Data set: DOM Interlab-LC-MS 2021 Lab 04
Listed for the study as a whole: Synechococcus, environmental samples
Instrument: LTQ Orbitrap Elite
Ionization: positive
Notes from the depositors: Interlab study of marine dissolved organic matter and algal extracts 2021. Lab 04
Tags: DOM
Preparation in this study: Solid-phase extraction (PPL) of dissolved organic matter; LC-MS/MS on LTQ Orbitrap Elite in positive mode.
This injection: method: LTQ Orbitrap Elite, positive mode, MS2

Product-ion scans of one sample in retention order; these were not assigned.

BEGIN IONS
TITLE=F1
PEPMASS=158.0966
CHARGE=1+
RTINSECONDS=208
57.9285 2
64.0796 2
70.9837 2
78.9315 2
83.8934 2
88.0729 2
97.0068 2
106.9919 13
125.0028 29
125.8860 2
158.0969 100
END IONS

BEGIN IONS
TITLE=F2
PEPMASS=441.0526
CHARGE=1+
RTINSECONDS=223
54.9115 6
108.9586 5
116.1582 5
159.1740 5
217.0970 6
232.1496 6
237.1252 6
251.1051 9
259.8408 6
271.0951 6
283.1296 83
285.1452 51
297.1467 6
299.1287 7
313.1434 20
325.7337 6
341.9031 9
366.2729 6
377.8991 7
384.2776 8
395.1992 6
434.2718 6
441.0535 100
END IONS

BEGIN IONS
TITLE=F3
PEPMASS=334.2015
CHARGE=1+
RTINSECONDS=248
84.0533 4
89.9779 4
94.0886 5
108.0446 4
161.8000 5
170.8726 4
178.1681 4
182.0690 4
201.7605 4
217.0558 4
236.1008 4
250.8626 5
334.2045 100
END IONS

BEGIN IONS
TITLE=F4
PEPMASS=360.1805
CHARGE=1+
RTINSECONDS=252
68.0624 5
71.0315 5
123.9551 6
125.9330 6
169.8775 6
190.1606 6
217.0201 8
252.0885 6
262.0128 5
360.1827 100
END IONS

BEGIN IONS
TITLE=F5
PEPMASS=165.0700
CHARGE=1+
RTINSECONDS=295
50.9661 7
60.0676 6
80.9236 5
90.9424 6
111.9766 7
138.1672 6
141.9792 11
165.0704 100
END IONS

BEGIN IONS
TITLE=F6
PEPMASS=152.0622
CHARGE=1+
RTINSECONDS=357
107.9600 9
152.0625 100
END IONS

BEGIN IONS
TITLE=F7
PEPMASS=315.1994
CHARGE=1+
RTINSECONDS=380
52.9132 5
72.9767 5
95.0855 12
97.1013 6
107.0853 6
109.1015 10
116.1200 5
119.0166 10
119.0860 6
119.9403 5
123.1181 5
131.0159 10
142.1641 6
143.0164 18
154.8815 5
161.0275 9
165.0917 6
189.1649 17
210.0187 5
230.9533 5
234.1182 5
242.0625 5
249.1862 6
283.0562 6
289.7295 6
315.2002 100
END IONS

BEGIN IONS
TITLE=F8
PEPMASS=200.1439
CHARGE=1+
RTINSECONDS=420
62.9441 5
72.0690 5
87.0275 5
92.1232 6
113.0535 6
161.9249 5
200.1444 100
END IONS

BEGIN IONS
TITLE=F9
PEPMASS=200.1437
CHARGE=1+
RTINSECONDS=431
52.0460 2
56.9269 2
60.0286 2
76.0058 3
92.1281 2
101.9146 2
104.1212 3
106.8748 3
133.0666 3
173.1766 2
192.8840 3
200.1439 100
END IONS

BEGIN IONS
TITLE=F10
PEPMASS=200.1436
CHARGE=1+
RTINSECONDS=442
61.0529 4
61.8879 4
61.9506 5
67.9359 4
79.0585 5
96.8906 4
103.8628 5
123.1140 4
156.0003 4
200.1443 100
END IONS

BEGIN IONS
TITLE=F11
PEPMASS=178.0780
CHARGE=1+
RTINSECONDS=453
51.9998 12
81.0702 13
83.0857 12
97.1012 44
110.1323 13
125.0965 43
142.1232 22
153.0174 14
178.0779 100
END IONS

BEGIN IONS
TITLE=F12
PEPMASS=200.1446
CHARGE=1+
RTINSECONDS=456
54.9692 4
70.0486 5
89.0701 4
140.8946 4
144.0116 4
155.8201 5
200.1440 100
END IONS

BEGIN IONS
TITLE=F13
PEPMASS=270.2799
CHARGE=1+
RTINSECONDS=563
66.0418 3
66.9268 3
80.0878 4
94.0308 4
116.1269 3
134.1647 4
158.0500 3
214.1133 11
267.3208 4
267.7494 4
270.2797 100
END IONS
